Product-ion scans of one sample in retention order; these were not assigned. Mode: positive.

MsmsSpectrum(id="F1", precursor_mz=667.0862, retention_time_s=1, ms2=[(121.0167, 5), (183.9556, 5), (185.9489, 5), (226.9174, 7), (229.9216, 10), (245.9357, 18), (246.9252, 14), (247.9367, 10), (267.9426, 14), (269.9365, 6), (290.9315, 7), (310.9336, 6), (331.9707, 6), (393.9664, 14), (457.9888, 7), (477.0038, 6), (478.9994, 7), (540.0050, 17), (621.8936, 5), (622.0274, 100), (623.0297, 33), (624.0199, 16)])

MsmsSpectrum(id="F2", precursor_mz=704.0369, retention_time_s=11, ms2=[(644.0112, 100), (645.0128, 16)])

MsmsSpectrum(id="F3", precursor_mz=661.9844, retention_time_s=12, ms2=[(106.9509, 6), (158.9637, 14), (160.9679, 4), (175.9422, 4), (216.9009, 4), (220.9358, 4), (226.9537, 21), (268.9512, 4), (272.9491, 9), (278.8839, 9), (280.0273, 5), (288.9224, 26), (300.9162, 6), (304.8911, 6), (323.0013, 4), (346.9109, 4), (350.8937, 15), (370.8844, 4), (388.9981, 6), (400.8973, 4), (402.9030, 12), (408.8475, 6), (418.8757, 8), (424.8936, 6), (492.8907, 6), (506.8652, 4), (516.7903, 4), (572.9265, 4), (590.8271, 4), (594.8312, 4), (612.8454, 6), (622.0253, 12), (628.8001, 4), (659.1721, 4), (659.9890, 100), (661.9865, 13)])

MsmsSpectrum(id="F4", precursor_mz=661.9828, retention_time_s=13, ms2=[(80.9453, 12), (96.9217, 81), (112.8949, 38), (114.8913, 13), (192.0411, 20), (198.8611, 14), (203.0496, 32), (216.9204, 35), (219.0247, 19), (224.8633, 24), (226.8589, 10), (226.9605, 18), (232.8937, 14), (266.8487, 13), (274.8802, 12), (315.0945, 13), (321.0462, 12), (386.7145, 18), (398.7380, 23), (403.0086, 33), (406.7707, 26), (410.8657, 16), (416.8003, 14), (418.9583, 11), (424.9359, 11), (468.7351, 11), (476.9416, 24), (498.7850, 18), (528.8765, 12), (534.9031, 34), (535.9136, 21), (536.8798, 11), (539.9139, 12), (570.8669, 14), (659.9832, 100), (661.9923, 14)])

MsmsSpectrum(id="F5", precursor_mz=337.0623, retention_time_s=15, ms2=[(132.0031, 3), (134.0196, 1), (138.0528, 1), (146.0194, 1), (156.8741, 1), (160.0372, 1), (162.0504, 1), (164.0250, 1), (174.0138, 1), (175.0464, 3), (178.0094, 1), (203.0775, 3), (204.0248, 12), (217.0571, 1), (229.0685, 1), (233.0502, 3), (247.0614, 1), (248.0539, 1), (249.0785, 1), (275.0662, 1), (279.0561, 8), (280.0649, 1), (293.0755, 1), (337.0620, 100)])

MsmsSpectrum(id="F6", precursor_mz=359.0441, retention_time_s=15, ms2=[(116.8918, 1), (126.9763, 1), (132.0027, 1), (134.9535, 1), (138.0540, 1), (160.0312, 2), (176.0102, 1), (177.0693, 1), (178.2263, 1), (179.9989, 1), (180.9092, 1), (197.9750, 1), (199.9928, 5), (200.9970, 2), (203.0756, 1), (204.0222, 3), (227.0377, 1), (241.0541, 1), (242.0173, 1), (243.0307, 1), (255.0355, 1), (256.0391, 2), (257.0480, 1), (269.0467, 21), (270.0523, 1), (287.0606, 4), (288.0564, 1), (300.9498, 1), (300.9977, 1), (301.0398, 8), (302.0393, 1), (315.0557, 2), (337.0629, 1), (341.0389, 1), (357.0372, 1), (359.0432, 100)])

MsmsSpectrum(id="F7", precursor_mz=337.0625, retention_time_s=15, ms2=[(132.0027, 3), (134.0192, 1), (138.0532, 2), (146.0203, 1), (156.8772, 1), (160.0352, 2), (162.0531, 1), (175.0438, 4), (176.0309, 1), (178.0088, 2), (182.0419, 1), (190.0082, 1), (192.9279, 1), (203.0389, 1), (203.0762, 5), (204.0240, 13), (213.0595, 1), (217.0553, 1), (218.0665, 1), (219.0181, 1), (221.0539, 1), (221.0916, 2), (233.0508, 2), (235.0628, 1), (247.0637, 2), (249.0502, 1), (275.0617, 1), (279.0570, 9), (280.0586, 1), (293.0762, 1), (337.0618, 100)])

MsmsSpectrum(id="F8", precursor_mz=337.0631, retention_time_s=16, ms2=[(132.0033, 3), (138.0530, 2), (146.0180, 2), (160.0346, 1), (175.0463, 3), (178.0070, 2), (182.0412, 1), (203.0776, 6), (204.0244, 13), (216.0394, 1), (217.0554, 2), (221.0851, 2), (233.0520, 5), (235.0695, 2), (247.0665, 2), (248.0668, 1), (279.0561, 11), (285.7503, 1), (291.0587, 1), (293.0728, 1), (317.0501, 1), (337.0627, 100)])

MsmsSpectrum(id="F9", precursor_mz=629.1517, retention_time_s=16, ms2=[(315.0801, 12), (337.0630, 100), (338.0639, 15), (339.0645, 3), (629.1501, 4)])

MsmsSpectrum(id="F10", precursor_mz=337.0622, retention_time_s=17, ms2=[(132.0037, 4), (138.0539, 1), (175.0469, 1), (176.0301, 1), (178.0109, 3), (189.0620, 1), (190.0090, 1), (191.0812, 1), (203.0503, 1), (203.0767, 2), (204.0242, 10), (204.0785, 1), (205.0262, 1), (217.0589, 1), (221.0461, 1), (221.0884, 3), (225.0597, 1), (233.0528, 3), (234.0566, 1), (235.0601, 1), (247.0646, 3), (249.0802, 1), (279.0562, 14), (280.0574, 2), (293.0828, 1), (337.0620, 100)])

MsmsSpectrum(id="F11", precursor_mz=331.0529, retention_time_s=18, ms2=[(124.0080, 2), (135.9540, 1), (138.0233, 1), (144.0295, 1), (155.0530, 2), (163.0157, 2), (171.0446, 2), (172.0388, 2), (182.0313, 3), (195.0433, 2), (199.0775, 5), (200.0375, 1), (207.0500, 3), (213.8186, 1), (217.0850, 2), (225.0564, 4), (226.0632, 2), (242.9817, 2), (243.0550, 10), (244.0690, 4), (245.0392, 3), (247.0584, 2), (249.0803, 2), (261.0795, 3), (262.0873, 2), (269.0405, 2), (270.0488, 2), (274.9523, 2), (278.2564, 2), (285.0384, 2), (286.3158, 2), (287.0551, 14), (288.0547, 2), (301.0000, 1), (305.0650, 18), (331.0551, 100)])

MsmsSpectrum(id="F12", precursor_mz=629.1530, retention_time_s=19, ms2=[(279.0558, 3), (315.0801, 10), (337.0623, 100), (338.0655, 12), (339.0691, 2), (629.1565, 10)])

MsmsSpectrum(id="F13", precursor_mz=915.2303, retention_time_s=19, ms2=[(293.0967, 4), (294.1035, 2), (315.0797, 17), (331.0539, 100), (332.0544, 11), (333.0540, 10), (337.0596, 10), (349.0555, 4), (623.1356, 61), (624.1371, 14), (625.1450, 5), (626.1338, 2), (629.1482, 8)])

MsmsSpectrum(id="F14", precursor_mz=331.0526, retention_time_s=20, ms2=[(139.9998, 3), (144.0333, 3), (155.0460, 3), (158.1960, 2), (162.0498, 5), (164.0384, 4), (169.0402, 3), (181.0643, 3), (182.0121, 3), (196.0730, 3), (197.0291, 3), (197.0627, 3), (200.0248, 4), (202.0346, 4), (206.9883, 3), (207.0438, 15), (208.0500, 6), (217.1134, 4), (223.0430, 4), (225.0588, 7), (226.0346, 6), (226.0609, 4), (243.0681, 5), (245.0434, 6), (251.0597, 5), (261.0760, 18), (269.0427, 3), (282.1873, 3), (287.0583, 11), (290.0645, 4), (305.0659, 25), (315.0612, 3), (329.1058, 4), (331.0539, 100)])

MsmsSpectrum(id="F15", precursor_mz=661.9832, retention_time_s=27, ms2=[(163.0451, 4), (203.0518, 4), (269.9438, 7), (315.0770, 45), (316.0926, 5), (329.9622, 6), (334.9381, 5), (352.9472, 7), (368.9950, 12), (389.9763, 7), (403.8656, 5), (404.0007, 5), (434.9758, 5), (478.0013, 6), (478.9997, 6), (486.8933, 5), (498.9823, 5), (529.0435, 5), (532.9178, 8), (538.5115, 9), (558.0278, 5), (569.0363, 6), (579.0274, 8), (602.0128, 6), (621.9609, 6), (622.0257, 100), (659.9856, 27), (661.9832, 5)])

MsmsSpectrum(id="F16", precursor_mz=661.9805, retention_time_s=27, ms2=[(169.0571, 8), (214.9946, 6), (219.0200, 3), (225.0468, 3), (263.0847, 5), (315.0782, 32), (316.0829, 15), (318.0959, 5), (337.0541, 5), (350.0057, 5), (352.9468, 8), (370.9787, 6), (372.9554, 4), (387.9225, 6), (387.9753, 3), (390.9727, 4), (435.9778, 4), (470.9517, 7), (482.7966, 5), (488.0540, 5), (491.9196, 5), (502.0562, 6), (531.9017, 5), (539.0095, 3), (539.9951, 6), (553.8180, 5), (564.0263, 3), (593.3729, 7), (621.9770, 6), (622.0308, 100), (637.9318, 3), (658.8722, 4), (659.8718, 3), (659.9795, 18)])

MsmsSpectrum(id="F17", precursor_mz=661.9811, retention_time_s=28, ms2=[(219.0251, 11), (234.9643, 5), (276.1470, 7), (282.9930, 5), (306.8463, 6), (310.9999, 8), (311.9463, 5), (315.0758, 31), (316.0931, 5), (317.0959, 6), (336.9480, 8), (337.0546, 4), (361.0244, 5), (371.9729, 6), (375.0034, 11), (393.9589, 9), (405.9874, 5), (454.9699, 6), (458.7392, 6), (460.0202, 6), (471.0590, 4), (484.9729, 5), (508.9897, 7), (540.0046, 6), (552.2315, 4), (557.9988, 8), (582.9645, 4), (599.9634, 5), (617.9773, 7), (621.9741, 7), (622.0321, 100), (622.1662, 5), (623.0317, 11), (640.8069, 5), (659.8939, 4), (659.9814, 52)])

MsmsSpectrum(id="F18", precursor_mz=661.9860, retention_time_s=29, ms2=[(140.9128, 10), (169.0477, 6), (269.9348, 6), (315.0806, 27), (316.0845, 9), (317.0867, 8), (332.9336, 5), (350.9679, 6), (415.9720, 6), (428.8701, 5), (434.9671, 6), (453.9475, 8), (455.9939, 5), (456.7627, 8), (493.9616, 5), (494.0279, 5), (496.8157, 4), (528.7012, 7), (547.8822, 6), (553.8019, 7), (556.0773, 4), (570.9227, 5), (579.0877, 9), (580.9731, 6), (607.4075, 5), (612.9160, 7), (617.1005, 6), (622.0323, 100), (628.2670, 4), (631.7678, 6), (640.9836, 6), (644.0121, 6), (658.9852, 5), (659.9906, 85), (660.0935, 9), (661.9874, 6)])

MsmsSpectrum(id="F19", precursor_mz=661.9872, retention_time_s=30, ms2=[(228.9128, 6), (247.9856, 8), (315.0890, 5), (316.0826, 6), (317.0824, 6), (345.9840, 7), (349.9621, 4), (351.9562, 6), (358.8793, 5), (369.0008, 6), (379.0379, 5), (393.9647, 6), (428.9232, 6), (466.9645, 6), (472.0455, 4), (483.9751, 5), (540.0035, 14), (544.3785, 4), (546.0581, 7), (553.0243, 4), (553.2303, 4), (553.5306, 5), (558.0040, 10), (595.7264, 9), (596.6939, 6), (600.1106, 5), (606.9786, 4), (619.9715, 7), (621.9286, 5), (622.0256, 100), (659.8118, 5), (659.9075, 4), (659.9877, 54), (660.0717, 3)])

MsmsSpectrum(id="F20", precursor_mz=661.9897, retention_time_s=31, ms2=[(315.0757, 27), (322.7390, 6), (326.9870, 7), (337.0656, 16), (349.9706, 10), (354.0289, 9), (369.0099, 7), (373.9683, 6), (410.9778, 8), (413.9732, 7), (438.8591, 6), (477.9849, 6), (479.0060, 9), (505.9009, 9), (546.0562, 8), (583.8513, 6), (622.0308, 79), (628.9910, 6), (659.9886, 100), (661.9955, 9)])

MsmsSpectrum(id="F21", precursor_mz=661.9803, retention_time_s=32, ms2=[(124.0413, 6), (137.0638, 5), (185.9529, 10), (203.0540, 8), (212.0412, 10), (296.9380, 7), (315.0477, 10), (315.0791, 10), (316.0746, 8), (329.8937, 5), (337.0619, 8), (350.0794, 7), (393.9689, 7), (426.9860, 5), (472.9651, 10), (478.9893, 7), (505.0322, 5), (519.0406, 7), (526.8066, 8), (528.9272, 6), (548.0430, 6), (549.4237, 6), (600.9066, 5), (622.0270, 100), (622.1259, 11), (622.9681, 7), (659.9852, 64), (660.0676, 6)])

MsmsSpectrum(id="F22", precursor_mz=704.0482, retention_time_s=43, ms2=[(83.0228, 5), (288.3033, 5), (352.7834, 3), (380.8952, 4), (416.7518, 4), (444.8689, 3), (458.7363, 3), (476.9085, 2), (521.8369, 3), (543.9805, 4), (582.0108, 4), (595.8645, 2), (602.0536, 2), (603.0211, 3), (644.0114, 100), (644.8809, 6), (645.0123, 17), (645.9759, 3), (646.0153, 4), (648.4286, 3)])

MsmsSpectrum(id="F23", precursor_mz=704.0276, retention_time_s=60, ms2=[(83.0229, 3), (83.0568, 3), (84.0787, 4), (175.0340, 4), (244.1793, 4), (287.9403, 4), (406.6935, 2), (482.7661, 2), (514.9737, 2), (560.7446, 3), (587.9052, 3), (588.6481, 3), (595.8035, 2), (601.9998, 2), (606.7037, 5), (643.9413, 5), (644.0107, 100), (644.2556, 3), (644.9586, 2), (645.0148, 10), (646.0228, 2)])

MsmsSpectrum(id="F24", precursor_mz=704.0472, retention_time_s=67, ms2=[(140.0641, 3), (432.9482, 3), (445.7920, 2), (450.8992, 3), (564.8213, 3), (594.8642, 2), (602.0237, 4), (604.0495, 3), (622.0380, 2), (639.9767, 3), (643.9299, 10), (644.0126, 100), (644.9660, 3), (645.0217, 10), (645.7137, 2), (645.9942, 2), (648.3623, 3), (661.9984, 4), (685.9709, 3)])

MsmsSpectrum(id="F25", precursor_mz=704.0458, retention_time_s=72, ms2=[(296.9552, 3), (332.9985, 3), (334.9247, 3), (438.8353, 3), (444.8141, 2), (496.8818, 4), (571.7313, 3), (580.9392, 4), (602.0227, 3), (620.9222, 2), (641.8738, 4), (644.0118, 100), (645.0098, 21), (664.9427, 3)])

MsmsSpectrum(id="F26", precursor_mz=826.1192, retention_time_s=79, ms2=[(170.0548, 4), (188.0731, 10), (189.0787, 4), (203.0527, 5), (205.0990, 37), (206.0439, 4), (206.0983, 4), (249.0590, 4), (306.8426, 3), (333.9410, 3), (364.8596, 4), (456.4446, 2), (464.8405, 2), (475.9933, 2), (476.9479, 2), (607.6443, 3), (622.0294, 100), (623.0258, 10), (624.0405, 3), (644.0242, 4), (645.0179, 4), (667.6671, 2), (675.9568, 3), (743.9211, 3), (744.2288, 4), (773.8366, 2), (796.6589, 4)])

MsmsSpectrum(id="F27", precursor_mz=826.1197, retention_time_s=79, ms2=[(147.0611, 7), (188.0707, 29), (205.0987, 44), (207.1115, 5), (249.0572, 3), (331.9531, 3), (395.9692, 2), (399.8572, 5), (480.9676, 4), (516.7772, 3), (539.9979, 3), (573.0709, 5), (587.5812, 5), (616.7759, 3), (621.9610, 3), (622.0291, 100), (623.0306, 17), (644.0087, 3), (669.7233, 5), (705.0473, 2), (709.0397, 3), (747.0255, 4), (759.3454, 5), (785.1450, 3)])

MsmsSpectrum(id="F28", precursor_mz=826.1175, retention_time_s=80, ms2=[(90.9780, 4), (115.0506, 3), (144.0820, 2), (188.0709, 27), (189.0762, 6), (205.0976, 36), (206.1045, 13), (207.0967, 2), (211.0976, 2), (221.9337, 2), (308.9873, 3), (331.9548, 2), (331.9910, 2), (352.9031, 3), (413.9913, 3), (472.8241, 3), (540.1735, 4), (606.8100, 2), (620.4001, 2), (621.2534, 4), (622.0284, 100), (623.0323, 16), (624.0177, 2), (626.0275, 3), (626.4672, 3), (633.1282, 3), (635.7674, 2), (644.0074, 7), (662.6600, 2), (686.8754, 2), (689.0504, 3), (699.1039, 2), (732.8624, 3)])

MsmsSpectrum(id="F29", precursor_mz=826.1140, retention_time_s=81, ms2=[(80.9493, 3), (130.0521, 2), (144.0802, 4), (145.0750, 4), (188.0695, 17), (205.1007, 16), (206.1059, 6), (207.0742, 2), (209.0657, 2), (209.1131, 2), (211.0974, 3), (286.9731, 2), (291.9391, 6), (306.0006, 2), (349.9673, 2), (372.9685, 4), (505.0868, 4), (538.9544, 2), (540.0087, 4), (611.7913, 4), (622.0286, 100), (623.0276, 21), (644.0215, 5), (644.9528, 3), (665.9227, 3), (695.1824, 4), (706.9869, 3), (733.1580, 2), (749.5229, 2), (753.9972, 3), (805.9578, 3), (806.6976, 3)])

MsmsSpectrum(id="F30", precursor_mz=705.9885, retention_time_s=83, ms2=[(86.0950, 6), (147.0075, 7), (249.0603, 11), (326.8984, 5), (471.0278, 5), (471.9265, 5), (487.0914, 6), (528.1002, 4), (546.9078, 3), (586.9304, 5), (600.7297, 6), (602.0362, 3), (605.9465, 3), (613.8909, 4), (622.0286, 3), (623.9202, 3), (643.9196, 3), (644.0123, 100), (644.6771, 4), (645.0248, 23), (646.0249, 7), (659.9799, 4), (661.9230, 3), (685.9617, 4), (705.9793, 7)])

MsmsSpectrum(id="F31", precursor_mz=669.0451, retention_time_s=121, ms2=[(84.0452, 5), (155.0794, 5), (167.0402, 6), (223.1087, 4), (251.1028, 5), (269.9366, 6), (278.1234, 3), (296.1387, 3), (311.1361, 3), (316.1116, 3), (353.9531, 7), (381.0122, 3), (390.7571, 3), (391.0058, 4), (407.1714, 4), (410.0232, 4), (446.2049, 4), (449.7044, 3), (458.9651, 3), (460.8749, 3), (466.1206, 3), (477.9926, 5), (505.0832, 3), (534.9077, 4), (540.0121, 5), (547.2531, 5), (570.8586, 4), (571.7605, 3), (608.8466, 5), (616.6152, 6), (620.9265, 5), (622.0282, 100), (622.2328, 5), (623.0298, 26), (647.8735, 5), (669.0485, 15)])

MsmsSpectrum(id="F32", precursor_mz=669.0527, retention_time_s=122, ms2=[(189.1111, 5), (223.1080, 2), (249.0558, 4), (251.0961, 4), (281.0815, 4), (285.1356, 3), (331.1104, 3), (348.6559, 6), (360.9762, 3), (376.9180, 4), (393.9722, 3), (413.9747, 2), (433.3166, 3), (456.2509, 4), (466.0124, 4), (472.1818, 3), (481.7542, 2), (505.8132, 2), (513.8381, 3), (521.1723, 4), (539.9719, 5), (540.6910, 5), (550.6967, 4), (582.1600, 5), (608.4644, 2), (610.8682, 3), (621.7852, 3), (621.9488, 4), (622.0308, 100), (622.8884, 2), (622.9889, 4), (623.0366, 25), (624.0332, 5), (627.8381, 3), (645.4748, 6)])

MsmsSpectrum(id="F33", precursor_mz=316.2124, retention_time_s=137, ms2=[(81.0703, 5), (102.0908, 22), (133.0569, 9), (171.9563, 6), (220.9364, 3), (230.0214, 6), (234.9690, 3), (238.1637, 6), (255.1632, 4), (274.0025, 4), (274.9419, 5), (281.0147, 5), (290.9721, 7), (316.2128, 100)])

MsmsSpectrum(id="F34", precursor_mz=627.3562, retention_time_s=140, ms2=[(188.0629, 6), (198.8975, 7), (238.0736, 8), (281.1664, 7), (287.9604, 9), (288.9269, 9), (306.9710, 5), (322.1607, 8), (353.1360, 9), (353.9632, 8), (390.8746, 6), (395.9828, 13), (398.9146, 4), (422.9813, 5), (460.8036, 5), (477.9944, 4), (490.8983, 6), (537.9871, 7), (572.4897, 8), (597.3861, 6), (603.2852, 9), (617.8571, 6), (618.3505, 9), (619.3426, 9), (624.0300, 100), (624.9851, 6), (625.0527, 23), (627.3547, 27)])

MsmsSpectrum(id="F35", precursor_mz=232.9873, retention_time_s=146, ms2=[(80.9465, 12), (153.0309, 13), (177.0471, 8), (186.9933, 9), (201.9846, 8), (212.9433, 7), (223.0694, 12), (232.9862, 100)])

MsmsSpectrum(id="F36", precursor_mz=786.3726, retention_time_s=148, ms2=[(167.0827, 14), (169.0643, 10), (215.1038, 11), (281.0840, 11), (308.9794, 14), (326.1110, 13), (330.1122, 10), (359.1787, 10), (422.0319, 10), (446.7474, 11), (499.2033, 11), (507.9952, 16), (597.0145, 12), (597.9832, 11), (620.6402, 14), (632.0873, 15), (644.9912, 10), (673.0628, 12), (684.3662, 12), (691.4498, 10), (694.3546, 10), (696.9883, 11), (701.0421, 15), (716.8344, 12), (720.9539, 13), (728.6810, 20), (734.8762, 14), (745.4041, 12), (748.8622, 14), (752.0235, 11), (757.9390, 22), (768.3569, 12), (769.6974, 15), (781.0229, 19), (781.1229, 14), (786.3765, 100)])

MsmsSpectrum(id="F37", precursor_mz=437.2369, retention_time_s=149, ms2=[(157.0662, 11), (220.1037, 8), (234.0659, 12), (235.1568, 11), (291.1935, 7), (355.1327, 5), (364.9557, 8), (393.9383, 5), (394.9725, 9), (437.2356, 100)])

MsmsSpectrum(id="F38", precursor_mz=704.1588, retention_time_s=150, ms2=[(101.0708, 5), (123.0422, 4), (138.0570, 7), (144.0644, 7), (167.0352, 6), (186.0820, 5), (197.1297, 5), (204.0874, 10), (232.9940, 4), (255.1563, 5), (274.0949, 8), (292.1014, 5), (301.2077, 4), (320.1136, 4), (334.0182, 7), (339.1595, 6), (418.9857, 6), (426.7509, 6), (512.2767, 5), (515.9451, 6), (525.0468, 5), (558.9044, 6), (568.8483, 7), (580.8415, 5), (594.0350, 6), (602.1209, 4), (609.3293, 6), (644.0134, 100), (644.6960, 5), (645.0168, 16), (646.8527, 7), (654.8529, 5), (657.2225, 5), (659.9799, 5), (667.3787, 6), (689.6962, 6)])

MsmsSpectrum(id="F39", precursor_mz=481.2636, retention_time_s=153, ms2=[(198.0207, 6), (236.8887, 5), (271.0286, 11), (291.1952, 8), (295.0034, 8), (322.8954, 6), (349.2083, 8), (355.0171, 8), (356.2195, 10), (356.9685, 8), (358.8707, 12), (364.9895, 8), (390.0357, 5), (397.0350, 6), (415.2794, 7), (422.3317, 8), (432.0221, 7), (438.9734, 10), (474.9762, 6), (478.9531, 13), (481.2632, 100)])

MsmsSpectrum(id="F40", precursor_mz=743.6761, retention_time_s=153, ms2=[(240.1388, 5), (241.1350, 4), (268.1316, 5), (274.1267, 4), (281.0776, 5), (306.0696, 4), (337.1465, 11), (405.2022, 4), (406.7129, 4), (479.1910, 6), (497.2029, 9), (498.1790, 4), (500.2281, 4), (504.7661, 6), (549.1984, 6), (565.8847, 4), (578.3128, 6), (613.1742, 4), (616.2930, 4), (644.0021, 9), (646.0190, 5), (652.3391, 5), (680.3516, 8), (680.8536, 14), (682.8549, 4), (699.5334, 4), (720.7033, 4), (731.9954, 5), (736.3652, 4), (737.6551, 6), (737.9927, 5), (738.3257, 5), (743.6747, 100)])

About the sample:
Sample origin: Homo sapiens
Instrument: maXis
Preparation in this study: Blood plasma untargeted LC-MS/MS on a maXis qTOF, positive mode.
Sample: clinical group: before antibiotics; treatment: probe drugs (omeprazole, dextromethorphan, caffeine, midazolam); time: 005 min after dosing; material: blood plasma
Study: INN - Drug Metabolism Blood
Repository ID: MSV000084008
